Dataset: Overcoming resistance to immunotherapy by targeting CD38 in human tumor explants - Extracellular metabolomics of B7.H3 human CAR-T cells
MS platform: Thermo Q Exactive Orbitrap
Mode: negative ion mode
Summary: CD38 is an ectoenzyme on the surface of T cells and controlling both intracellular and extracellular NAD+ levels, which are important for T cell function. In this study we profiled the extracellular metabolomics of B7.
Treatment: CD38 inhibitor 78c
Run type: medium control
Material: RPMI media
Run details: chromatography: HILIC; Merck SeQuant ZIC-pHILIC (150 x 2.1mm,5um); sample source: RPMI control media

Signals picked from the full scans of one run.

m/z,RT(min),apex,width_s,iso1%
351.160,1.68,3.3e5,14,-
439.225,1.68,2.5e5,6,-
353.215,1.68,2.5e5,6,-
435.957,1.70,1.1e6,10,-
281.124,1.70,1.1e6,15,32
305.247,1.70,7.0e5,13,-
239.148,1.70,5.4e5,10,32
269.248,1.70,4.5e5,13,-
397.226,1.70,2.7e5,14,-
265.147,1.72,2.5e6,10,14
374.244,1.72,1.7e6,13,26
323.168,1.72,9.0e5,13,26
183.011,1.72,7.4e5,13,-
309.173,1.72,6.1e5,12,-
353.200,1.72,4.4e5,13,-
479.304,1.72,4.2e5,12,-
222.092,1.72,3.7e5,13,-
397.077,1.72,2.7e5,9,-
327.232,1.74,2.7e6,14,29
303.232,1.74,2.4e6,13,23
309.152,1.74,1.7e6,10,15
283.137,1.74,1.4e6,12,20
279.232,1.74,1.4e6,15,21
451.272,1.74,8.3e5,12,29
388.155,1.74,5.4e5,15,37
280.116,1.74,5.1e5,12,-
279.163,1.74,4.7e5,12,-
395.150,1.74,3.6e5,13,-
411.093,1.74,3.6e5,9,-
260.108,1.74,3.4e5,10,-
329.269,1.74,3.1e5,10,-
686.422,1.74,3.1e5,10,60
295.227,1.74,2.8e5,13,-
205.159,1.74,2.8e5,18,-
672.405,1.74,2.7e5,8,-
196.112,1.74,2.6e5,9,-
403.306,1.74,2.6e5,14,-
302.220,1.74,2.6e5,10,-
230.090,1.74,2.5e5,13,-
241.216,1.74,2.5e5,17,-
